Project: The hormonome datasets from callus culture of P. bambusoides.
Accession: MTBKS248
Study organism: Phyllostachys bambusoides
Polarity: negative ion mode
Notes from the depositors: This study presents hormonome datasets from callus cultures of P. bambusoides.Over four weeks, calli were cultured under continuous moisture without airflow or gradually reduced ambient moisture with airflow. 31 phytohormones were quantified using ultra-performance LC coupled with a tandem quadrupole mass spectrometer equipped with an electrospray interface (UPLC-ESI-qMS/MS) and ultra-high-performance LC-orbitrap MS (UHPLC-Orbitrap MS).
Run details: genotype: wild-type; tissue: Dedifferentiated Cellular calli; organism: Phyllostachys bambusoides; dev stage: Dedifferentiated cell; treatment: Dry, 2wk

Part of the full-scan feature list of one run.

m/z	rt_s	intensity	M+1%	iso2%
291.008	365	1.4e3	-	-
291.073	365	3.8e3	-	-
289.024	366	3.9e3	-	-
290.988	367	1.7e3	-	-
291.145	369	7.1e4	-	-
289.166	370	3.1e6	-	-
291.182	370	2.4e5	-	-
291.091	370	1.9e5	-	-
291.172	370	5.0e4	-	-
290.988	376	1.8e3	-	-
291.160	377	2.3e3	-	-
291.196	378	2.3e3	-	-
291.099	378	1.2e4	-	-
289.076	380	2.3e4	-	-
289.050	380	3.5e3	-	-
289.112	380	3.3e3	-	-
291.181	382	9.7e4	-	-
289.120	384	1.2e4	-	-
289.182	385	3.6e3	-	-
289.179	386	3.5e3	-	-
291.091	387	7.4e5	-	-
289.149	387	3.1e3	-	-
291.108	389	4.6e4	-	-
291.135	393	2.6e4	-	-
289.139	394	2.1e3	-	-
291.181	394	9.6e4	-	-
289.152	396	4.6e3	-	-
289.039	396	4.2e3	-	-
289.143	396	2.6e3	-	-
289.149	397	5.8e3	-	-
289.183	397	6.2e3	-	-
289.179	397	4.4e3	-	-
289.202	398	1.4e3	-	-
291.172	398	1.5e4	-	-
289.061	398	4.1e3	-	-
289.130	400	1.9e5	-	-
291.126	401	1.6e3	-	-
289.084	403	9.3e3	-	-
288.965	403	6.4e3	-	-
289.024	403	4.1e3	-	-
291.118	403	5.3e3	-	-
289.012	404	6.5e3	-	-
291.160	405	2.4e3	-	-
289.149	405	3.3e3	-	-
291.008	407	1.8e3	-	-
291.036	409	1.5e3	-	-
291.123	410	2.5e3	-	-
289.120	412	8.8e3	-	-
291.096	412	9.0e5	-	-
291.181	414	8.4e4	-	-
289.183	414	6.4e3	-	-
289.179	415	4.5e3	-	-
289.104	416	2.4e3	-	-
291.145	417	1.7e5	-	-
291.159	418	1.9e3	-	-
291.162	418	1.6e3	-	-
290.988	419	2.3e3	-	-
289.031	419	1.6e3	-	-
289.049	420	3.1e3	-	-
290.988	421	1.5e3	-	-
289.076	421	1.7e5	-	-
291.071	422	8.3e3	-	-
291.135	424	1.4e5	-	-
289.092	425	2.3e5	-	-
291.109	426	2.8e4	-	-
289.084	426	1.1e4	-	-
290.988	428	2.1e3	-	-
291.160	428	1.9e3	-	-
291.008	428	1.4e3	-	-
291.126	429	1.6e3	-	-
291.091	430	8.7e4	-	-
289.121	431	4.1e3	-	-
289.110	431	4.2e3	-	-
289.050	433	3.2e3	-	-
291.145	433	3.4e5	-	-
289.166	435	1.7e6	-	-
291.171	435	2.8e4	-	-
289.144	437	2.2e3	-	-
291.099	437	9.6e3	-	-
289.102	438	3.2e3	-	-
290.988	439	2.5e3	-	-
291.124	441	2.2e3	-	-
289.120	442	1.4e4	-	-
290.988	442	1.6e3	-	-
291.008	442	1.2e3	-	-
291.160	444	1.8e3	-	-
289.062	445	1.4e4	-	-
289.129	447	4.0e5	-	-
289.152	449	1.7e3	-	-
291.091	449	1.2e5	-	-
289.112	450	4.4e3	-	-
137.061	452	3.6e3	-	-
137.036	452	3.4e3	-	-
140.986	453	4.3e4	-	-
141.019	453	2.0e4	-	-
141.092	454	1.2e4	-	-
136.991	456	3.7e3	-	-
141.067	456	1.0e3	-	-
137.020	459	3.6e4	-	-
141.050	460	9.6e3	-	-
136.991	460	3.8e3	-	-
137.035	460	2.8e3	-	-
137.004	460	2.7e3	-	-
140.986	462	5.0e4	-	-
141.017	464	4.9e4	-	-
137.097	464	1.4e3	-	-
137.044	464	1.3e3	-	-
137.036	465	3.0e3	-	-
140.986	466	5.1e4	-	-
137.029	467	1.2e3	-	-
137.030	468	1.7e3	-	-
140.994	468	6.0e2	-	-
141.023	469	4.9e2	-	-
141.067	470	6.9e2	-	-
137.020	470	3.2e3	-	-
137.061	472	4.0e3	-	-
136.991	472	3.5e3	-	-
137.097	473	5.2e2	-	-
137.036	474	3.1e3	-	-
137.044	474	9.6e2	-	-
137.020	476	1.7e3	-	-
136.974	477	1.3e3	-	-
141.067	477	1.4e3	-	-
136.991	478	3.1e3	-	-
137.097	478	4.8e2	-	-
141.044	479	4.9e3	-	-
137.020	479	1.2e3	-	-
137.036	480	2.8e3	-	-
141.050	480	9.2e5	-	-
137.061	481	4.4e3	-	-
136.991	481	2.5e3	-	-
137.028	482	2.9e3	-	-
141.039	483	1.3e3	-	-
141.060	483	1.0e3	-	-
141.066	483	1.6e3	-	-
141.069	483	1.1e3	-	-
137.019	484	1.7e3	-	-
137.017	484	5.6e2	-	-
137.024	486	2.6e5	-	-
140.986	486	4.7e4	-	-
140.986	488	5.1e4	-	-
140.994	490	6.0e2	-	-
137.036	490	3.3e3	-	-
137.030	491	8.8e2	-	-
140.986	492	5.3e4	-	-
137.061	493	3.9e3	-	-
141.031	494	3.6e3	-	-
136.991	494	3.2e3	-	-
137.097	495	1.6e3	-	-
141.092	497	1.5e4	-	-
137.036	499	3.1e3	-	-
136.999	499	1.4e3	-	-
140.994	499	8.1e2	-	-
140.986	501	4.4e4	-	-
141.002	502	2.2e3	-	-
140.994	502	4.4e2	-	-
137.061	504	2.5e3	-	-
140.986	504	4.9e4	-	-
136.991	504	2.8e3	-	-
137.044	504	7.4e2	-	-
137.049	506	3.3e3	-	-
140.986	507	5.4e4	-	-
137.052	507	2.9e3	-	-
137.036	509	2.9e3	-	-
141.023	509	6.2e2	-	-
136.991	512	2.9e3	-	-
141.056	513	9.1e3	-	-
141.067	514	1.3e3	-	-
141.031	514	3.5e3	-	-
137.036	514	2.8e3	-	-
141.092	516	2.3e4	-	-
137.036	518	2.9e3	-	-
137.024	520	1.1e5	-	-
141.031	521	3.3e3	-	-
347.118	523	6.8e4	-	-
347.148	526	1.3e4	-	-
349.024	527	3.8e3	-	-
349.115	527	9.1e3	-	-
347.172	528	8.5e5	-	-
349.177	528	2.8e4	-	-
349.070	529	1.3e4	-	-
347.162	531	1.0e5	-	-
347.089	531	1.3e5	-	-
349.151	532	4.1e5	-	-
349.105	534	9.1e3	-	-
349.210	536	1.9e3	-	-
349.187	537	2.8e5	-	-
347.056	539	2.9e3	-	-
349.210	540	2.2e3	-	-
347.126	541	2.7e4	-	-
347.190	541	1.3e4	-	-
349.163	542	2.4e6	-	-
347.098	543	5.3e3	-	-
349.223	544	7.7e3	-	-
347.081	545	1.7e4	-	-
347.055	545	2.5e3	-	-
347.172	548	4.2e5	-	-
349.094	552	2.5e5	-	-
347.198	554	1.6e3	-	-
349.105	554	9.4e3	-	-
346.995	555	7.8e4	-	-
346.962	556	2.3e3	-	-
347.090	561	6.2e3	-	-
347.126	562	2.3e4	-	-
347.031	562	4.5e3	-	-
347.135	564	4.5e5	-	-
349.141	564	1.7e4	-	-
347.208	566	2.9e4	-	-
347.099	568	4.1e3	-	-
349.164	568	2.6e3	-	-
349.212	568	2.0e3	-	-
347.078	568	2.7e4	-	-
349.133	570	2.8e4	-	-
179.014	572	3.7e4	-	-
174.122	574	6.4e2	-	-
174.041	576	2.3e3	-	-
179.088	577	5.0e4	-	-
173.995	578	9.2e2	-	-
173.995	582	1.2e3	-	-
179.119	582	2.3e4	-	-
174.122	585	6.6e2	-	-
174.020	587	1.9e3	-	-
174.085	590	1.9e5	-	-
179.030	592	5.9e2	-	-
174.122	592	8.9e3	-	-
174.096	595	2.7e3	-	-
179.056	595	7.3e3	-	-
174.049	596	1.2e3	-	-
178.978	596	3.1e4	-	-
179.083	598	7.9e2	-	-
178.943	599	5.2e2	-	-
178.994	600	3.4e3	-	-
178.958	601	1.0e3	-	-
179.035	604	1.6e5	-	-
174.049	606	1.1e3	-	-
179.048	607	7.4e4	-	-
179.002	612	2.1e3	-	-
179.010	613	1.0e4	-	-
179.119	616	2.0e4	-	-
174.097	617	2.5e3	-	-
173.995	621	1.1e3	-	-
174.049	622	1.5e3	-	-
174.122	623	6.8e3	-	-
179.046	623	1.5e3	-	-
179.072	625	5.5e4	-	-
179.083	628	9.1e2	-	-
173.995	630	6.8e2	-	-
174.049	632	1.1e3	-	-
179.088	635	1.0e6	-	-
174.028	636	2.3e3	-	-
179.097	637	4.5e3	-	-
174.085	637	5.7e4	-	-
174.056	642	5.6e3	-	-
173.995	648	9.4e2	-	-
174.064	648	9.3e2	-	-
179.030	648	6.8e2	-	-
174.077	649	7.6e2	-	-
173.926	651	7.6e2	-	-
174.020	652	1.5e3	-	-
179.075	653	1.2e3	-	-
174.077	656	7.2e2	-	-
173.995	658	6.6e2	-	-
174.110	659	2.6e3	-	-
179.071	661	6.5e5	-	-
174.122	662	1.6e4	-	-
174.085	665	3.1e4	-	-
179.056	666	5.4e3	-	-
179.046	668	2.4e3	-	-
174.077	669	3.5e3	-	-
179.079	671	3.1e3	-	-
179.071	672	5.7e5	-	-
174.122	672	2.1e4	-	-
179.108	674	2.4e3	-	-
179.081	674	3.4e3	-	-
173.995	675	1.3e3	-	-
173.926	675	1.0e3	-	-
173.995	678	1.3e3	-	-
173.926	680	1.0e3	-	-
179.035	682	8.7e5	-	-
174.049	682	1.4e3	-	-
174.020	684	1.5e3	-	-
174.077	685	1.1e3	-	-
179.045	686	2.3e3	-	-
173.957	688	7.4e2	-	-
269.043	691	1.7e3	-	-
263.112	693	9.8e3	-	-
269.044	695	2.0e3	-	-
263.041	697	1.3e3	-	-
263.093	699	5.6e4	-	-
269.059	700	2.3e3	-	-
263.104	701	8.7e3	-	-
263.035	703	5.1e3	-	-
263.140	703	1.3e3	-	-
263.041	704	1.4e3	-	-
269.249	704	1.3e3	-	-
269.123	705	1.8e3	-	-
269.059	708	2.6e3	-	-
263.140	708	2.1e3	-	-
269.249	711	9.9e2	-	-
269.067	711	2.9e3	-	-
263.041	712	1.3e3	-	-
269.123	713	1.3e3	-	-
269.045	714	3.3e3	-	-
263.041	718	1.2e3	-	-
269.082	720	1.6e3	-	-
269.176	720	8.0e3	-	-
263.140	721	1.6e3	-	-
269.114	722	1.4e3	-	-
269.167	723	8.4e3	-	-
269.212	724	6.2e3	-	-
263.041	726	1.4e3	-	-
269.078	727	1.3e3	-	-
263.129	728	2.1e4	-	-
263.122	730	2.8e3	-	-
263.113	730	1.4e4	-	-
269.103	731	2.5e5	-	-
269.059	734	9.0e2	-	-
269.176	737	1.7e4	-	-
269.123	737	2.5e3	-	-
263.041	738	1.4e3	-	-
269.022	739	2.2e3	-	-
269.147	739	1.2e3	-	-
263.150	740	2.4e5	-	-
269.059	740	3.4e3	-	-
262.935	744	1.5e3	-	-
269.094	744	4.8e3	-	-
269.124	744	1.5e3	-	-
269.006	744	1.0e3	-	-
269.159	744	3.9e3	-	-
269.046	746	6.0e3	-	-
263.104	746	6.4e5	-	-
269.249	747	9.3e2	-	-
262.934	748	1.1e3	-	-
269.151	748	3.7e3	-	-
269.082	748	1.4e3	-	-
262.976	749	2.7e3	-	-
269.024	754	8.9e2	-	-
263.093	756	8.7e5	-	-
269.124	757	1.2e3	-	-
262.976	759	2.2e3	-	-
263.069	759	2.6e3	-	-
269.059	760	2.8e3	-	-
269.124	760	1.5e3	-	-
269.082	761	3.4e3	-	-
269.150	762	7.2e3	-	-
269.046	765	4.6e3	-	-
269.249	766	9.9e2	-	-
263.150	768	2.0e4	-	-
269.059	769	1.8e3	-	-
269.006	769	1.0e3	-	-
269.068	770	2.2e3	-	-
269.025	770	1.1e3	-	-
263.129	772	5.7e4	-	-
269.176	774	1.9e4	-	-
263.035	774	2.9e3	-	-
262.935	774	1.5e3	-	-
269.060	776	2.8e3	-	-
269.103	777	6.0e4	-	-
269.046	778	1.5e4	-	-
262.976	780	1.1e3	-	-
269.082	781	1.7e3	-	-
269.166	783	1.2e6	-	-
263.129	787	4.5e5	-	-
269.025	788	2.4e3	-	-
269.046	790	1.3e4	-	-
263.025	791	6.4e3	-	-
262.935	791	1.5e3	-	-
269.140	793	1.6e5	-	-
268.999	796	5.5e4	-	-
269.035	798	2.5e3	-	-
263.035	798	2.1e3	-	-
263.041	800	1.3e3	-	-
262.976	803	1.2e3	-	-
269.130	803	9.2e2	-	-
269.159	804	2.3e3	-	-
269.115	805	1.4e3	-	-
262.935	806	2.0e3	-	-
263.069	809	1.6e3	-	-
269.249	809	1.2e3	-	-
269.115	809	1.2e3	-	-
262.976	810	1.3e3	-	-
263.035	810	2.2e3	-	-
263.140	810	1.4e3	-	-
263.041	811	1.5e3	-	-
268.999	812	2.5e4	-	-
269.082	812	4.0e3	-	-
263.077	814	8.2e3	-	-
269.006	814	1.3e3	-	-
263.140	817	9.9e2	-	-
269.114	819	1.4e3	-	-
269.067	819	2.1e3	-	-
263.035	820	2.1e3	-	-
263.165	820	9.6e2	-	-
269.005	820	1.6e3	-	-
269.124	821	9.9e2	-	-
262.988	822	1.1e4	-	-
263.035	823	1.7e3	-	-
269.167	825	1.4e3	-	-
269.151	826	2.2e3	-	-
269.006	829	1.3e3	-	-
